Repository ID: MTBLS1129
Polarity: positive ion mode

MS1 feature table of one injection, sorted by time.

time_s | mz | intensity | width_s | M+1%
200 | 185.114 | 1.2e4 | 2 | -
200 | 940.182 | 7.8e3 | 5 | -
200 | 766.699 | 7.4e3 | 2 | -
200 | 769.696 | 5.2e3 | 2 | -
200 | 664.544 | 3.9e3 | 3 | -
200 | 591.645 | 3.7e3 | 2 | 93
200 | 952.630 | 3.5e3 | 4 | -
200 | 819.047 | 3.5e3 | 3 | -
200 | 846.269 | 1.4e4 | 4 | -
200 | 939.735 | 8.9e3 | 4 | 118
200 | 830.507 | 6.8e3 | 4 | -
200 | 830.676 | 6.2e3 | 3 | -
200 | 939.624 | 5.4e3 | 5 | 207
200 | 779.702 | 4.5e3 | 4 | -
200 | 857.468 | 4.5e3 | 5 | -
201 | 845.964 | 2.0e4 | 4 | -
201 | 769.428 | 2.0e4 | 2 | -
201 | 651.055 | 1.2e4 | 3 | -
201 | 651.210 | 7.1e3 | 3 | -
201 | 576.373 | 5.1e3 | 3 | 28
201 | 750.462 | 2.1e4 | 3 | 32
201 | 467.302 | 5.8e3 | 2 | 49
201 | 240.150 | 1.4e4 | 3 | -
201 | 705.561 | 7.7e3 | 4 | -
201 | 772.435 | 5.6e3 | 3 | -
201 | 592.367 | 4.6e3 | 2 | -
202 | 536.279 | 1.5e4 | 2 | 60
202 | 185.022 | 6.1e3 | 35 | -
202 | 276.041 | 9.6e3 | 2 | 11
202 | 279.092 | 6.8e3 | 88 | -
202 | 254.060 | 5.2e3 | 2 | -
202 | 594.547 | 4.0e3 | 3 | 45
202 | 594.294 | 3.6e3 | 3 | 90
203 | 942.397 | 7.0e3 | 2 | 78
203 | 257.975 | 5.6e3 | 3 | -
203 | 489.315 | 7.2e3 | 2 | 49
203 | 257.979 | 5.8e3 | 4 | -
203 | 239.966 | 7.6e3 | 3 | -
204 | 755.050 | 7.2e3 | 3 | -
204 | 922.615 | 5.5e3 | 4 | -
204 | 726.911 | 3.8e3 | 2 | 44
204 | 830.354 | 8.0e3 | 4 | -
204 | 830.455 | 6.6e3 | 3 | -
204 | 830.662 | 5.8e3 | 4 | -
204 | 922.394 | 4.6e3 | 4 | 98
204 | 819.692 | 3.5e3 | 2 | -
204 | 656.155 | 3.5e3 | 2 | -
204 | 655.955 | 3.5e3 | 3 | -
204 | 425.396 | 3.0e4 | 2 | -
204 | 991.248 | 1.4e4 | 3 | -
204 | 933.058 | 9.8e3 | 5 | -
204 | 922.506 | 5.8e3 | 4 | -
204 | 871.343 | 5.2e3 | 2 | -
204 | 933.294 | 4.7e3 | 6 | -
204 | 231.910 | 4.3e3 | 2 | -
204 | 463.142 | 3.8e3 | 2 | -
204 | 922.838 | 3.5e3 | 3 | -
205 | 933.001 | 1.0e4 | 6 | -
205 | 933.117 | 9.3e3 | 4 | -
205 | 411.192 | 8.4e3 | 3 | 20
205 | 991.562 | 6.6e3 | 5 | -
205 | 873.345 | 3.8e3 | 2 | -
205 | 933.353 | 3.7e3 | 2 | -
205 | 991.438 | 9.7e3 | 5 | -
205 | 932.941 | 9.3e3 | 3 | -
205 | 511.326 | 7.7e3 | 2 | 58
205 | 933.178 | 7.3e3 | 6 | -
206 | 933.235 | 5.6e3 | 6 | -
206 | 387.137 | 4.7e3 | 3 | -
206 | 203.063 | 8.4e3 | 3 | -
206 | 758.420 | 3.8e3 | 2 | -
206 | 388.192 | 3.4e3 | 3 | 45
206 | 239.969 | 8.4e3 | 5 | -
206 | 805.184 | 4.3e3 | 3 | -
206 | 805.588 | 3.8e3 | 3 | -
207 | 805.390 | 4.2e3 | 2 | -
207 | 533.340 | 9.4e3 | 2 | 55
207 | 411.170 | 1.3e4 | 2 | 17
207 | 433.152 | 3.8e3 | 2 | -
208 | 241.118 | 4.9e3 | 3 | -
208 | 555.354 | 1.1e4 | 2 | 58
208 | 557.832 | 3.8e3 | 2 | 54
209 | 750.461 | 7.1e3 | 3 | 33
209 | 329.187 | 6.3e3 | 2 | 21
209 | 834.997 | 6.3e3 | 4 | -
209 | 229.143 | 4.1e3 | 4 | -
209 | 760.587 | 3.8e3 | 3 | -
209 | 304.248 | 9.4e3 | 3 | 14
209 | 775.501 | 6.7e3 | 4 | -
209 | 723.798 | 6.0e3 | 3 | -
209 | 775.642 | 4.0e3 | 4 | -
209 | 723.932 | 3.8e3 | 3 | -
210 | 577.368 | 1.2e4 | 3 | 60
210 | 331.210 | 7.9e3 | 4 | 15
210 | 579.845 | 3.9e3 | 2 | 49
211 | 98.985 | 3.7e3 | 3 | -
211 | 298.045 | 3.8e4 | 1 | -
211 | 316.055 | 1.4e4 | 1 | -
211 | 280.098 | 6.3e3 | 2 | -
211 | 101.950 | 5.7e3 | 3 | -
211 | 216.950 | 3.5e3 | 83 | -
211 | 272.933 | 8.8e3 | 36 | -
211 | 257.975 | 6.2e3 | 8 | -
211 | 90.526 | 4.1e3 | 38 | -
212 | 601.856 | 3.6e3 | 2 | 63
212 | 599.380 | 1.1e4 | 2 | 59
213 | 171.149 | 4.1e4 | 3 | 8
213 | 193.131 | 3.7e3 | 2 | -
213 | 712.048 | 1.5e4 | 2 | 110
213 | 621.394 | 1.2e4 | 2 | 62
214 | 623.869 | 4.1e3 | 2 | 59
214 | 678.570 | 1.0e4 | 2 | -
214 | 678.770 | 8.3e3 | 2 | -
214 | 847.961 | 7.4e3 | 2 | 72
214 | 848.210 | 7.3e3 | 2 | -
214 | 678.972 | 6.6e3 | 2 | -
214 | 678.373 | 5.1e3 | 2 | -
214 | 847.711 | 4.3e3 | 2 | 68
214 | 648.765 | 3.8e3 | 3 | 65
214 | 643.406 | 1.1e4 | 2 | 59
214 | 779.734 | 5.4e3 | 2 | -
214 | 780.069 | 3.6e3 | 2 | -
215 | 359.142 | 1.8e4 | 3 | 18
215 | 645.881 | 3.5e3 | 2 | 60
215 | 257.979 | 5.5e3 | 6 | -
216 | 704.577 | 3.5e3 | 23 | -
216 | 695.881 | 3.1e4 | 2 | 71
216 | 373.159 | 2.3e4 | 2 | 19
216 | 714.857 | 1.3e4 | 2 | 71
216 | 706.872 | 1.1e4 | 2 | 84
216 | 665.417 | 1.1e4 | 2 | 68
216 | 613.342 | 9.0e3 | 3 | 68
216 | 291.207 | 7.6e3 | 3 | -
216 | 725.844 | 3.8e3 | 3 | 83
216 | 733.828 | 3.7e3 | 2 | 86
217 | 476.908 | 1.1e4 | 3 | 71
217 | 236.168 | 5.2e3 | 5 | -
217 | 742.436 | 4.4e3 | 4 | 39
217 | 149.061 | 1.5e4 | 3 | 12
217 | 720.450 | 1.4e4 | 4 | 27
217 | 687.431 | 1.1e4 | 2 | 59
217 | 199.131 | 4.4e3 | 1 | -
217 | 295.049 | 4.2e3 | 3 | -
217 | 464.298 | 3.9e3 | 3 | 82
218 | 430.330 | 9.8e3 | 2 | 29
218 | 239.966 | 8.9e3 | 28 | -
218 | 217.104 | 5.7e3 | 2 | -
218 | 576.370 | 4.6e3 | 4 | 32
218 | 646.574 | 2.2e4 | 3 | 44
218 | 646.321 | 1.4e4 | 3 | 124
218 | 861.426 | 7.4e3 | 3 | 155
218 | 118.065 | 6.5e3 | 43 | -
218 | 656.061 | 3.6e3 | 3 | -
218 | 703.574 | 8.8e3 | 22 | -
219 | 709.442 | 1.1e4 | 2 | 65
219 | 156.041 | 4.6e3 | 127 | -
219 | 479.308 | 4.2e3 | 2 | 44
219 | 711.920 | 3.8e3 | 3 | 61
219 | 736.147 | 3.7e3 | 2 | 128
219 | 142.976 | 2.0e4 | 102 | -
219 | 81.521 | 9.4e3 | 93 | -
219 | 736.395 | 5.7e3 | 3 | 53
219 | 371.264 | 4.8e3 | 21 | 45
219 | 331.203 | 4.8e3 | 2 | -
219 | 788.929 | 4.6e3 | 3 | 55
219 | 198.185 | 2.7e4 | 209 | 14
219 | 731.457 | 1.0e4 | 2 | 72
219 | 493.649 | 7.4e3 | 2 | 80
220 | 495.301 | 4.0e3 | 2 | 66
220 | 733.935 | 3.4e3 | 2 | 67
221 | 753.469 | 9.0e3 | 3 | 78
221 | 508.326 | 9.0e3 | 2 | 72
221 | 509.976 | 4.6e3 | 2 | 68
221 | 737.232 | 7.3e3 | 3 | 120
221 | 558.365 | 6.0e3 | 2 | -
221 | 737.734 | 5.4e3 | 3 | -
221 | 737.062 | 4.0e3 | 2 | 50
221 | 282.907 | 3.6e3 | 19 | -
221 | 884.677 | 9.8e3 | 3 | -
221 | 737.397 | 9.0e3 | 3 | -
221 | 884.879 | 7.8e3 | 3 | -
221 | 884.478 | 7.1e3 | 3 | -
221 | 885.077 | 5.8e3 | 3 | -
221 | 580.346 | 3.8e3 | 3 | -
221 | 218.151 | 3.7e3 | 24 | -
221 | 885.284 | 3.5e3 | 3 | -
222 | 775.481 | 9.0e3 | 3 | 72
222 | 524.652 | 5.2e3 | 3 | 73
222 | 523.000 | 9.8e3 | 2 | 82
222 | 777.956 | 3.6e3 | 2 | -
223 | 537.676 | 1.3e4 | 2 | 73
223 | 797.495 | 8.3e3 | 2 | 79
223 | 539.325 | 5.4e3 | 3 | 71
223 | 532.000 | 3.7e3 | 2 | 69
224 | 184.003 | 9.0e3 | 124 | -
224 | 232.927 | 7.9e3 | 128 | -
224 | 819.509 | 7.8e3 | 2 | 77
224 | 554.003 | 5.8e3 | 2 | 80
224 | 595.348 | 4.7e3 | 2 | -
224 | 591.317 | 4.0e3 | 3 | -
224 | 552.352 | 1.2e4 | 2 | 90
225 | 272.200 | 1.1e4 | 2 | 19
225 | 567.025 | 1.3e4 | 3 | 86
225 | 841.522 | 7.4e3 | 2 | 80
225 | 337.225 | 6.5e3 | 3 | 22
225 | 568.679 | 6.1e3 | 3 | 81
226 | 581.702 | 1.4e4 | 2 | 88
226 | 863.533 | 6.5e3 | 2 | 93
226 | 583.354 | 6.4e3 | 2 | 84
226 | 326.083 | 5.8e3 | 2 | -
226 | 264.121 | 4.9e3 | 3 | -
226 | 773.165 | 4.3e3 | 3 | 54
227 | 761.913 | 2.6e4 | 3 | 7
227 | 914.295 | 2.2e4 | 3 | -
227 | 761.743 | 2.0e4 | 3 | 103
227 | 913.890 | 1.8e4 | 3 | 26
227 | 914.495 | 1.7e4 | 3 | -
227 | 596.378 | 1.4e4 | 2 | 88
227 | 762.247 | 1.4e4 | 3 | -
227 | 761.579 | 1.0e4 | 2 | 53
227 | 598.029 | 5.6e3 | 2 | 97
227 | 921.679 | 5.0e3 | 3 | -
227 | 921.480 | 3.8e3 | 3 | -
227 | 768.068 | 3.6e3 | 3 | 108
227 | 914.092 | 2.5e4 | 3 | 8
227 | 761.585 | 1.0e4 | 4 | 53
227 | 914.692 | 8.1e3 | 3 | -
227 | 913.691 | 7.3e3 | 3 | -
227 | 885.548 | 5.6e3 | 3 | 91
227 | 921.881 | 4.5e3 | 3 | -
227 | 342.264 | 1.2e4 | 2 | 19
227 | 907.563 | 5.5e3 | 3 | 94
228 | 611.052 | 1.3e4 | 2 | 88
228 | 385.146 | 1.2e4 | 3 | 17
228 | 612.705 | 6.2e3 | 2 | 83
228 | 124.086 | 4.0e3 | 54 | -
229 | 130.967 | 1.5e4 | 122 | -
229 | 625.728 | 1.3e4 | 2 | 97
229 | 112.979 | 7.6e3 | 126 | -
229 | 627.381 | 5.7e3 | 2 | 98
229 | 929.573 | 5.3e3 | 2 | 91
229 | 720.449 | 1.8e4 | 3 | 32
229 | 742.433 | 1.4e4 | 3 | 32
229 | 640.404 | 1.2e4 | 3 | 94
229 | 951.582 | 5.2e3 | 2 | 101
229 | 642.056 | 5.1e3 | 3 | 93
229 | 158.961 | 4.9e3 | 127 | -
229 | 399.767 | 3.5e3 | 14 | -
230 | 758.567 | 7.1e3 | 23 | -
230 | 844.249 | 4.8e3 | 3 | -
230 | 496.070 | 4.0e3 | 2 | -
230 | 844.050 | 3.8e3 | 2 | -
230 | 655.080 | 1.0e4 | 2 | 106
230 | 656.732 | 5.2e3 | 2 | 86
230 | 973.599 | 5.0e3 | 2 | 98
230 | 671.739 | 4.6e3 | 3 | 68
231 | 669.754 | 1.1e4 | 2 | 102
231 | 506.825 | 5.1e3 | 2 | 63
231 | 507.076 | 5.0e3 | 3 | -
231 | 995.616 | 4.2e3 | 2 | 100
231 | 508.316 | 4.0e3 | 3 | -
231 | 671.405 | 5.7e3 | 2 | 100
231 | 508.064 | 3.8e3 | 2 | 48
232 | 684.430 | 1.0e4 | 3 | 105
232 | 772.420 | 8.7e3 | 3 | 40
232 | 518.082 | 6.3e3 | 2 | -
232 | 517.832 | 5.8e3 | 2 | 58
232 | 686.082 | 4.5e3 | 2 | 87
232 | 519.069 | 4.2e3 | 2 | 57
232 | 519.322 | 3.8e3 | 2 | -
232 | 734.744 | 5.0e4 | 3 | 7
232 | 716.456 | 4.0e4 | 3 | 32
232 | 558.361 | 3.5e4 | 3 | 24
232 | 522.342 | 1.5e4 | 3 | 25
232 | 734.954 | 7.6e3 | 2 | -
232 | 699.106 | 9.9e3 | 2 | 120
232 | 529.088 | 7.8e3 | 2 | -
232 | 528.838 | 7.2e3 | 2 | 65
232 | 698.445 | 6.8e3 | 3 | -
232 | 530.076 | 4.8e3 | 2 | 61
232 | 740.475 | 4.1e3 | 2 | -
233 | 540.349 | 1.2e4 | 3 | -
233 | 530.325 | 5.1e3 | 2 | -
233 | 700.757 | 4.2e3 | 3 | 99
233 | 713.779 | 8.8e3 | 3 | 120
233 | 748.446 | 7.6e3 | 6 | -
233 | 541.335 | 5.9e3 | 2 | -
233 | 540.096 | 8.9e3 | 2 | -
233 | 539.845 | 7.7e3 | 3 | -
233 | 541.081 | 5.3e3 | 2 | 76
233 | 715.432 | 3.8e3 | 2 | 123
234 | 551.102 | 1.0e4 | 2 | -
234 | 728.787 | 9.1e3 | 3 | -
234 | 728.458 | 9.1e3 | 3 | 97
234 | 550.851 | 8.6e3 | 2 | 70
234 | 552.338 | 6.5e3 | 3 | -
234 | 552.089 | 6.2e3 | 2 | 68
234 | 730.107 | 4.3e3 | 2 | -
235 | 562.110 | 1.3e4 | 2 | -
235 | 561.858 | 1.0e4 | 2 | 75
235 | 743.130 | 8.5e3 | 3 | 112
235 | 563.096 | 7.0e3 | 2 | 68
235 | 563.348 | 8.1e3 | 2 | -
235 | 744.784 | 4.0e3 | 2 | 91
235 | 573.117 | 1.5e4 | 2 | -
235 | 401.152 | 1.5e4 | 2 | 20
235 | 572.864 | 1.3e4 | 2 | 70
235 | 574.353 | 9.5e3 | 2 | -
235 | 574.104 | 8.7e3 | 2 | 61
235 | 757.807 | 7.7e3 | 2 | 117
235 | 239.969 | 7.3e3 | 5 | -
235 | 786.597 | 6.9e3 | 15 | -
235 | 573.617 | 4.1e3 | 2 | -
235 | 568.858 | 4.1e3 | 2 | -
235 | 568.608 | 3.5e3 | 2 | 69
236 | 759.795 | 5.4e3 | 3 | -
236 | 810.590 | 4.2e3 | 4 | -
236 | 575.602 | 3.7e3 | 2 | -
236 | 584.122 | 1.7e4 | 2 | -
236 | 583.873 | 1.4e4 | 2 | 74
236 | 585.359 | 1.1e4 | 2 | -
236 | 585.111 | 9.0e3 | 2 | 62
236 | 772.480 | 8.2e3 | 3 | 118
236 | 584.623 | 5.1e3 | 2 | -
236 | 579.613 | 4.1e3 | 2 | 71
236 | 774.129 | 3.7e3 | 2 | -
236 | 595.630 | 7.0e3 | 2 | -
236 | 590.621 | 4.1e3 | 2 | 70
236 | 595.128 | 2.0e4 | 2 | -
236 | 594.877 | 1.6e4 | 2 | 83
236 | 596.366 | 1.1e4 | 2 | -
236 | 596.116 | 1.0e4 | 3 | 73
236 | 787.155 | 7.6e3 | 3 | 126
236 | 590.874 | 4.3e3 | 3 | -
236 | 789.479 | 3.7e3 | 2 | -
236 | 596.868 | 3.6e3 | 2 | -
237 | 787.163 | 8.8e3 | 3 | 108
237 | 804.159 | 3.9e3 | 2 | -
237 | 597.614 | 3.9e3 | 3 | -
237 | 606.136 | 2.3e4 | 2 | -
237 | 605.884 | 1.8e4 | 2 | 85
237 | 607.374 | 1.4e4 | 2 | 28
237 | 607.123 | 1.1e4 | 2 | 73
237 | 801.832 | 9.1e3 | 2 | 116
237 | 606.636 | 6.6e3 | 3 | -
237 | 601.877 | 5.5e3 | 3 | -
237 | 803.483 | 4.5e3 | 2 | 99
237 | 601.627 | 4.0e3 | 2 | 82
237 | 607.875 | 3.9e3 | 2 | 101
237 | 760.582 | 1.6e4 | 19 | -
237 | 618.380 | 1.5e4 | 3 | 28
237 | 816.508 | 1.1e4 | 2 | 114
237 | 782.565 | 7.5e3 | 10 | -
237 | 612.886 | 6.9e3 | 3 | -
237 | 618.882 | 5.3e3 | 2 | 81
237 | 608.621 | 4.8e3 | 2 | -
237 | 818.154 | 4.6e3 | 2 | 125
238 | 617.142 | 2.8e4 | 3 | -
238 | 616.890 | 2.0e4 | 3 | 86
238 | 618.129 | 1.3e4 | 2 | 82
238 | 617.642 | 9.1e3 | 3 | -
238 | 612.633 | 4.3e3 | 3 | 92
238 | 257.979 | 4.2e3 | 4 | -
238 | 628.149 | 3.3e4 | 2 | -
238 | 627.897 | 2.5e4 | 3 | 92
238 | 629.388 | 1.7e4 | 2 | -
238 | 629.135 | 1.5e4 | 2 | 84
238 | 623.891 | 7.6e3 | 3 | -
238 | 619.627 | 5.9e3 | 3 | -
238 | 623.639 | 5.4e3 | 2 | 90
238 | 810.601 | 4.7e3 | 7 | -
238 | 630.380 | 4.7e3 | 1 | 98
238 | 506.128 | 4.4e3 | 2 | -
238 | 831.183 | 1.2e4 | 2 | 128
238 | 628.653 | 1.0e4 | 2 | -
238 | 629.888 | 6.3e3 | 2 | -
238 | 507.115 | 5.3e3 | 3 | -
238 | 506.913 | 4.5e3 | 3 | -
238 | 891.002 | 3.6e3 | 2 | -
239 | 639.155 | 3.9e4 | 2 | -
239 | 638.904 | 2.9e4 | 2 | 95
239 | 640.394 | 2.1e4 | 2 | 26
239 | 640.143 | 1.6e4 | 2 | 89
239 | 639.656 | 1.3e4 | 2 | -
239 | 514.931 | 8.6e3 | 2 | -
239 | 847.516 | 8.0e3 | 3 | 105
239 | 515.921 | 8.0e3 | 3 | -
239 | 515.720 | 7.2e3 | 3 | -
239 | 514.730 | 6.4e3 | 2 | -
239 | 630.637 | 6.1e3 | 2 | 42
239 | 832.840 | 5.7e3 | 3 | 111
239 | 516.121 | 5.1e3 | 2 | -
239 | 511.527 | 4.6e3 | 3 | -
239 | 946.498 | 4.1e3 | 2 | -
239 | 703.569 | 3.5e3 | 3 | -
239 | 845.858 | 1.4e4 | 2 | 132
239 | 797.108 | 8.6e3 | 5 | -
239 | 524.925 | 8.5e3 | 3 | -
239 | 634.898 | 8.4e3 | 3 | -
239 | 641.639 | 8.2e3 | 2 | -
